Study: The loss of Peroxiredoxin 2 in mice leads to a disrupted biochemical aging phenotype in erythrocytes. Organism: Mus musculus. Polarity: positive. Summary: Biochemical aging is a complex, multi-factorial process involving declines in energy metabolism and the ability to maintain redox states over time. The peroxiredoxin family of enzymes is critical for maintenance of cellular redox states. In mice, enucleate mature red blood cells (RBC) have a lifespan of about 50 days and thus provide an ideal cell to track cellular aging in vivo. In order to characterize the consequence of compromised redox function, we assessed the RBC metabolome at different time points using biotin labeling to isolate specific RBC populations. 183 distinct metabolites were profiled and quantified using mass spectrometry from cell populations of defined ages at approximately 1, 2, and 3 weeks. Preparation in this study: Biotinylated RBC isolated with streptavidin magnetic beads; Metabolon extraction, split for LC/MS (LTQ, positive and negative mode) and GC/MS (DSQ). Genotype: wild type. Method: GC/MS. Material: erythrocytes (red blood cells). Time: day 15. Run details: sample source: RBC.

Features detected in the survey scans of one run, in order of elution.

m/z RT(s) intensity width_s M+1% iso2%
66.2 338 6.8e4 2 - -
117.1 339 1.5e5 1 - -
369.0 339 8.6e4 2 - -
265.1 339 1.1e5 2 - -
205.3 339 7.3e4 2 - -
96.2 341 8.1e4 3 - -
171.3 341 6.3e4 1 - -
131.1 341 8.4e4 1 - -
56.2 341 2.5e5 1 - -
146.3 341 9.8e4 1 - -
240.2 341 8.7e4 1 - -
59.0 341 7.4e4 1 - -
392.6 341 6.5e4 1 - -
206.0 341 6.3e4 3 - -
392.2 342 9.4e4 1 26 -
191.1 342 1.3e5 1 - -
187.9 342 7.4e4 2 - -
86.0 343 1.0e5 2 - -
86.2 343 8.8e4 4 - -
74.4 343 1.2e5 1 - -
130.3 345 1.6e5 2 - -
174.2 345 1.2e5 1 - -
202.2 345 1.1e5 1 - -
221.0 345 7.4e4 2 - -
129.7 345 1.2e5 1 - -
173.7 345 7.7e4 2 - -
221.2 345 8.7e4 2 - -
96.0 346 7.0e4 2 - -
146.0 346 1.4e5 1 - -
198.1 346 1.3e5 1 - -
119.4 346 6.6e4 3 - -
146.5 347 1.6e5 2 - -
281.1 347 1.6e5 3 - -
103.2 347 6.3e4 1 - -
255.1 348 2.7e5 1 12 -
132.9 348 1.8e5 1 - -
134.9 348 9.6e4 1 - -
270.2 348 9.2e4 1 - -
282.2 348 6.4e4 3 - -
133.2 348 1.5e5 1 - -
118.9 348 8.4e4 2 - -
227.2 348 7.3e4 1 - -
173.2 349 1.4e5 1 - -
253.2 349 2.5e5 1 16 -
172.2 349 8.9e4 2 - -
327.1 349 7.9e4 1 - -
154.1 349 7.5e4 2 - -
144.1 349 7.1e4 1 - -
59.1 349 1.1e5 2 - -
66.1 349 8.1e4 2 - -
56.1 349 7.2e4 2 - -
149.3 349 6.7e4 2 - -
145.0 350 7.5e4 2 - -
206.5 350 1.4e5 3 - -
145.9 350 8.3e4 3 - -
191.1 351 1.8e5 2 - -
281.0 351 1.2e5 2 - -
193.2 351 9.5e4 3 23 -
120.2 352 7.2e4 2 - -
95.8 352 6.8e4 1 - -
205.9 353 6.5e4 2 - -
149.2 353 6.5e4 2 - -
95.6 354 7.2e4 2 - -
190.2 355 7.7e4 1 - -
146.0 356 6.4e4 3 - -
281.1 357 1.4e5 3 - -
96.2 358 8.2e4 2 - -
72.6 358 2.8e5 2 - -
98.2 358 1.9e5 2 - -
70.1 358 1.2e5 1 - -
210.2 358 1.0e5 2 - -
209.1 358 1.1e5 2 - -
71.0 359 8.4e4 2 - -
66.0 359 1.6e5 2 - -
173.2 359 1.5e5 1 10 -
131.2 359 1.4e5 2 - -
99.1 359 1.2e5 2 - -
144.9 359 8.5e4 2 - -
100.1 359 7.5e4 2 - -
65.2 359 6.9e4 1 - -
132.1 359 6.7e4 2 - -
59.1 360 1.1e5 2 - -
172.2 360 1.0e5 1 - -
145.2 360 7.4e4 4 - -
74.1 360 2.2e5 2 - -
188.2 360 1.5e5 2 - -
87.2 360 8.8e4 2 - -
117.1 360 8.1e4 3 - -
51.4 360 6.5e4 2 - -
79.3 360 7.3e4 1 - -
170.2 360 6.6e4 5 - -
72.1 360 2.3e5 3 - -
66.3 360 1.2e5 1 - -
55.1 360 7.7e4 1 - -
112.2 360 7.7e4 1 - -
58.1 360 7.2e4 2 - -
56.2 361 1.0e5 2 - -
114.2 361 9.0e4 3 - -
208.9 361 7.6e4 2 - -
116.0 361 6.7e4 3 - -
120.1 361 7.1e4 2 - -
177.1 362 8.1e4 2 - -
95.9 362 7.1e4 5 - -
163.2 362 1.0e5 1 - -
70.0 362 8.4e4 2 - -
192.2 362 2.6e5 2 - -
179.2 362 1.6e5 1 12 10
237.2 362 1.3e5 2 - -
221.2 362 7.5e4 1 - -
135.1 362 6.3e4 1 - -
76.2 363 1.1e5 1 - -
241.2 363 7.9e4 1 28 -
84.0 363 6.7e4 1 - -
188.2 363 9.4e4 3 - -
86.2 363 1.3e5 1 - -
133.0 364 1.0e5 1 - -
237.2 365 1.1e5 2 - -
241.1 365 1.0e5 1 - -
206.1 365 6.7e4 6 - -
148.2 365 1.1e5 3 - -
66.3 366 7.9e4 3 - -
193.2 366 9.6e4 1 - -
146.2 367 7.0e4 1 - -
99.3 368 2.2e5 2 - -
70.0 368 1.3e5 2 - -
216.2 368 8.8e4 2 - -
56.1 368 1.2e5 2 - -
127.9 369 1.2e5 2 - -
114.1 369 1.1e5 2 - -
143.1 369 9.7e4 1 - -
188.2 369 9.1e4 3 - -
128.2 369 1.8e5 2 - -
129.1 369 7.2e4 2 - -
196.1 369 9.5e4 2 - -
144.3 369 6.4e4 2 - -
306.2 371 6.8e4 2 - -
160.6 371 6.8e4 2 - -
197.0 372 2.8e5 1 12 11
145.6 372 2.3e5 2 - -
289.6 372 2.0e5 2 - -
280.0 372 1.8e5 2 - -
254.1 372 1.8e5 1 - -
290.2 372 1.7e5 2 - -
220.1 372 1.5e5 2 - -
287.9 372 1.4e5 1 - -
288.6 372 1.1e5 2 - -
52.1 372 8.5e4 1 - -
237.5 372 8.2e4 2 - -
109.0 372 7.9e4 1 - -
279.3 372 7.7e4 2 - -
108.0 372 7.6e4 2 - -
178.1 372 3.3e5 1 - -
292.3 372 3.2e5 2 - -
60.1 372 3.0e5 1 - -
180.1 372 2.9e5 2 - -
107.0 372 2.9e5 1 - -
87.1 372 2.9e5 1 - -
56.1 372 2.6e5 2 - -
129.8 372 2.6e5 2 - -
129.0 372 2.5e5 1 - -
176.1 372 2.5e5 1 - -
203.9 372 2.4e5 1 - -
102.1 372 2.3e5 2 - -
310.1 372 2.2e5 1 - -
268.2 372 2.2e5 2 - -
79.1 372 2.1e5 1 - -
112.1 372 2.1e5 2 - -
286.9 372 2.1e5 2 - -
161.1 372 2.1e5 1 - -
308.7 372 2.0e5 2 - -
85.1 372 2.0e5 2 - -
150.0 372 2.0e5 2 - -
166.0 372 1.9e5 1 - -
101.1 372 1.9e5 1 - -
126.4 372 1.8e5 2 - -
203.2 372 1.7e5 2 - -
106.1 372 1.7e5 2 - -
88.0 372 1.7e5 1 - -
238.1 372 1.5e5 3 - -
239.1 372 1.5e5 2 - -
86.1 372 1.4e5 1 - -
51.1 372 1.4e5 2 - -
307.8 372 1.4e5 1 - -
96.1 372 1.3e5 1 - -
307.0 372 1.2e5 1 - -
144.1 372 1.2e5 1 - -
84.0 372 1.1e5 2 - -
54.1 372 9.9e4 1 - -
67.0 372 8.4e4 1 - -
68.1 372 8.3e4 1 - -
62.1 372 8.2e4 2 - -
82.2 372 7.8e4 2 - -
185.0 372 7.7e4 2 - -
83.2 372 7.6e4 2 - -
265.2 372 6.7e4 2 - -
278.3 372 6.7e4 2 - -
53.1 372 6.5e4 2 - -
217.9 372 6.4e4 1 - -
236.8 372 6.4e4 1 - -
291.6 372 3.2e5 2 - -
